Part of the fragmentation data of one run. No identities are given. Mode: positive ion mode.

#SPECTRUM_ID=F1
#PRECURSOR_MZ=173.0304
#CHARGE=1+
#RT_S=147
peak_mz  Relative
150.0144  100
122.0194  64
132.0037  20
99.0034  11

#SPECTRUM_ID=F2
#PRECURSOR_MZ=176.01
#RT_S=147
peak_mz  Relative
125.0026  100
106.9921  39
97.0077  26
158.0031  24
176.0136  16
78.9973  5
148.0187  5

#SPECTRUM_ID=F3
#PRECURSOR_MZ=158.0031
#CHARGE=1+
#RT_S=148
peak_mz  Relative
125.0024  100
106.9919  46
97.0076  45
78.9972  9

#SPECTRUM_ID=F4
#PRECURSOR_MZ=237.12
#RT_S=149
peak_mz  Relative
166.0866  100
120.0810  88
191.1182  8
219.1140  5

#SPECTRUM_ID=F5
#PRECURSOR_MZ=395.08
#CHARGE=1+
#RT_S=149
peak_mz  Relative
245.1135  100
395.0818  57
150.9756  34
186.1003  9
230.0904  8
363.0552  6
185.0928  5
200.1160  5
120.0810  4
377.1320  4
244.1066  4

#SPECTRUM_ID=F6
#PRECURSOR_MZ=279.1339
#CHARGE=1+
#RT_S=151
peak_mz  Relative
279.1348  100
233.1291  28
261.1238  27
247.1080  21
163.0869  8
229.0975  8
216.1023  6
217.1346  5
217.0992  5
261.0875  4
262.1077  3
243.1126  3
86.0967  3
219.1130  3
167.0340  3
149.0239  3
234.1138  3
175.1231  2
110.0602  2
84.0810  2
188.1083  2
233.0944  1
212.0524  1
188.0935  1

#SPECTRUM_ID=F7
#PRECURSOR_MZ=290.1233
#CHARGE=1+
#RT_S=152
peak_mz  Relative
138.0552  100
144.0657  19
126.0551  17
168.0659  16
186.0764  11
98.0602  6
96.0445  6
84.0446  4

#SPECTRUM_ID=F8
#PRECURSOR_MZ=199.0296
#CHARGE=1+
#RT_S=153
peak_mz  Relative
125.0026  100
158.0031  45
106.9920  38
176.0136  30
97.0077  18

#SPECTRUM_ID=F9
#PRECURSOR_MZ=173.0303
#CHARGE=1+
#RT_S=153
peak_mz  Relative
150.0144  100
122.0194  62
132.0037  20
99.0033  11

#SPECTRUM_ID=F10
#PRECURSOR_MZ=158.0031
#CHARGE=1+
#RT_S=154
peak_mz  Relative
125.0024  100
97.0076  46
106.9919  45
78.9972  9

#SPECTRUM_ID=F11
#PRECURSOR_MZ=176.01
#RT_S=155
peak_mz  Relative
125.0026  100
106.9920  37
97.0077  25
158.0030  23
176.0135  16
148.0186  5
78.9972  4

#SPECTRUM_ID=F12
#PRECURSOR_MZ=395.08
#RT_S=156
peak_mz  Relative
245.1135  100
395.0836  61
150.9755  34
377.1319  20
359.1203  9
230.0918  9
331.1221  8
313.1095  7
377.0915  7
186.1001  7
244.1052  6
363.0551  6
185.0931  6
200.1151  5
317.1106  5
84.0445  5
377.1716  5
86.0967  4
285.1113  4
136.0763  4

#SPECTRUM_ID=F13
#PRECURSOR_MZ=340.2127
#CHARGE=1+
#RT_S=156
peak_mz  Relative
340.2131  100
322.2010  14
123.1043  5
192.1750  4
140.1069  4
210.1855  4
322.0913  3
322.1273  2
86.0967  2
304.1192  2
136.0757  2
122.0967  1
136.1125  1
276.1260  1
304.0817  1
120.0811  1
84.0811  1
294.0977  1
323.1225  1
107.0858  1
276.0929  1
232.0981  1
322.1662  1
295.1289  1
189.0925  1
93.0700  1
248.0915  1
133.1015  1
294.1342  1

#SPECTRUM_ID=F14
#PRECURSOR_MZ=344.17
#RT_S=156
peak_mz  Relative
326.1599  100
262.1440  83
202.1229  78
280.1540  66
308.1487  51
86.0967  40
206.1175  24
166.0862  23
84.0811  20
230.1184  13
87.0443  13
102.0552  12
212.0921  12
220.1343  11
214.1076  10
123.0808  10
280.1225  8
212.0554  7
170.0451  7
175.1120  7
326.1263  7
126.0551  7
85.0286  7
129.1028  7
281.1047  7
291.0865  6
248.1285  6
124.0760  6
161.0968  6
308.1156  6
80.0497  6
326.0875  6
234.1125  6
154.0502  6
190.1229  6
147.0802  6

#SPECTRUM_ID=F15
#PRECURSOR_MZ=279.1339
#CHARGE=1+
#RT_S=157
peak_mz  Relative
279.1349  100
163.0870  38
261.1236  23
247.1079  14
217.1344  7
86.0969  5
261.1615  4
261.0873  4
219.1159  3
233.1316  3
262.1089  2
84.0811  2
218.1180  2
187.0876  2
181.0979  2
216.1027  2
234.1145  2
108.0809  2
188.0944  2
105.0703  2
243.1133  2
119.0858  2
122.0714  2
235.1445  2
124.0763  2

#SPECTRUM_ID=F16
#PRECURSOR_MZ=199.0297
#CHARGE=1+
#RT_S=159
peak_mz  Relative
125.0026  100
158.0031  46
106.9921  40
176.0136  31
97.0077  18

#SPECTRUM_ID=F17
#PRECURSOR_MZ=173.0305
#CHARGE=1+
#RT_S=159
peak_mz  Relative
150.0144  100
122.0194  63
132.0037  20
99.0034  11

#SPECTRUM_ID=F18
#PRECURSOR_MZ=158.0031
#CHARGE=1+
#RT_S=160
peak_mz  Relative
125.0024  100
97.0076  47
106.9919  45
78.9972  9

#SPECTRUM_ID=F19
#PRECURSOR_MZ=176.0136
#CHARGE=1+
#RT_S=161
peak_mz  Relative
125.0026  100
106.9920  38
97.0077  25
158.0031  24
176.0135  16
148.0186  5
78.9972  4

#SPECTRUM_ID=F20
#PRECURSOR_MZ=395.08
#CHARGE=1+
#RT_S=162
peak_mz  Relative
245.1135  100
395.0820  60
150.9756  34
186.1003  9
230.0904  8
363.0559  6
200.1159  6
185.0923  5
244.1058  5

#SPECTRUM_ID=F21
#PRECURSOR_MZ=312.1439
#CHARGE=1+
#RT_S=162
peak_mz  Relative
312.1446  100
266.1392  36
294.1344  29
248.1276  26
294.0975  17
203.1073  11
202.1221  11
276.1224  11
220.0807  10
175.1119  10
266.1027  9
248.0913  9
289.0740  8
294.1701  8
220.1308  8
267.1333  8
230.1181  7
86.0967  7
238.1085  7
295.1297  6
133.1014  6
161.0962  6
206.0816  6
193.1224  6
276.0878  6
84.0811  6
136.0760  6
80.0498  6
250.1081  6
95.0857  6
234.1133  5
235.1082  5
126.0553  5
192.0882  5
105.0700  5
198.0760  5

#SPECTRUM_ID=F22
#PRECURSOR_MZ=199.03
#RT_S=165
peak_mz  Relative
125.0026  100
158.0031  46
106.9921  41
176.0136  30
97.0077  18

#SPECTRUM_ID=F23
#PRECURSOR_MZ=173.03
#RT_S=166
peak_mz  Relative
150.0144  100
122.0193  64
132.0037  19
99.0033  11

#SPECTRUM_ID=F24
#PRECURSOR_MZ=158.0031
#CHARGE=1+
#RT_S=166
peak_mz  Relative
125.0024  100
97.0076  46
106.9919  45
78.9972  9

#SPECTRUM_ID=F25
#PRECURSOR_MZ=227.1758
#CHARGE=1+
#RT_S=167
peak_mz  Relative
100.1120  100
227.1755  35
209.1649  28

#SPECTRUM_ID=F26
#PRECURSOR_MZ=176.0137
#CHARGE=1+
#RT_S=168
peak_mz  Relative
125.0026  100
106.9920  36
97.0077  25
158.0031  23
176.0136  17
148.0186  5

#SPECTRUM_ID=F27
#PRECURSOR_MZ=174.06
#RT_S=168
peak_mz  Relative
160.0810  100
146.0603  96
151.0756  83
151.0183  12
150.0145  10
122.0194  9
142.0701  6
123.0230  5

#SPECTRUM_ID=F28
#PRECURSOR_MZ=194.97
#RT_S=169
peak_mz  Relative
194.9663  100
166.9714  15
160.0809  13
151.0756  11
184.9820  6
150.9765  4
156.9871  2
177.1026  1
168.9872  1
163.0867  1
178.0868  1

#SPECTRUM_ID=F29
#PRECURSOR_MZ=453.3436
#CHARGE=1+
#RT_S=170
peak_mz  Relative
227.1758  100
100.1121  40
209.1651  24

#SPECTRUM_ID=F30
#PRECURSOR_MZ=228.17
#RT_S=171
peak_mz  Relative
100.1121  100
101.1154  93
210.1685  60
83.0857  4

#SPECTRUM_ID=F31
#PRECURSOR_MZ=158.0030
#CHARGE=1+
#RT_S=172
peak_mz  Relative
125.0024  100
97.0076  46
106.9919  44
78.9972  9

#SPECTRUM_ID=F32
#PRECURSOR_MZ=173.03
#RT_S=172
peak_mz  Relative
150.0144  100
122.0194  64
132.0037  19
99.0033  11

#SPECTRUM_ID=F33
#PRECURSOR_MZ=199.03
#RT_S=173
peak_mz  Relative
125.0026  100
158.0031  44
106.9920  40
176.0136  29
97.0077  19

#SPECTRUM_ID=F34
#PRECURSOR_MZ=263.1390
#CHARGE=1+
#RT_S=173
peak_mz  Relative
263.1395  100
245.1296  17
244.9604  4
245.0916  4
217.1337  3
84.0810  3
245.0565  3
231.1138  3
231.0765  3
157.1015  2
105.0701  2
120.0809  2
219.1490  2
246.1127  2
175.1240  1
95.0858  1
174.0915  1
166.0866  1
81.0701  1
148.0759  1
218.0814  1
95.0490  1
86.0967  1
246.0758  1
173.0961  1
129.1026  1
217.0834  1
189.1273  1
161.0957  1
240.0183  1
204.1019  1
171.1163  1
218.1178  1
202.1249  1
83.0493  1
200.1075  1

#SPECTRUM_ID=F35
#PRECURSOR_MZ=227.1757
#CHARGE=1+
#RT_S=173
peak_mz  Relative
100.1121  100
227.1758  45
209.1651  33
83.0857  4

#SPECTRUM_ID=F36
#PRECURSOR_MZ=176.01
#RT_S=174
peak_mz  Relative
125.0026  100
106.9920  38
97.0077  26
158.0031  24
176.0136  16
148.0186  5
78.9972  4

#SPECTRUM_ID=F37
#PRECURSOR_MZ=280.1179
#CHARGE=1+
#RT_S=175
peak_mz  Relative
248.0920  100
280.1179  41
189.0785  9
202.0860  5
262.1052  4
174.0915  4

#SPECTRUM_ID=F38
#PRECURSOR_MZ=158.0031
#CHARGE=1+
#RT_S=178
peak_mz  Relative
125.0024  100
97.0076  44
106.9919  43
78.9971  8

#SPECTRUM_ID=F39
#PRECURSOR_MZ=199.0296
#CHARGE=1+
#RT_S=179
peak_mz  Relative
125.0026  100
158.0031  45
106.9920  40
176.0135  31
97.0077  18

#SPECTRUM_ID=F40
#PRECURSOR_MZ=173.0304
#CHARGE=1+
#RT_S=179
peak_mz  Relative
150.0143  100
122.0193  63
132.0036  19
99.0033  11

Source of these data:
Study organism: Pseudonitzschia
Mass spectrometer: Q-Exactive
Sample: material: coastal seawater dissolved organic matter; extract: unfiltered; setting: coastal seawater site
Title: Pseudonitzschia Metabolomes
Tags: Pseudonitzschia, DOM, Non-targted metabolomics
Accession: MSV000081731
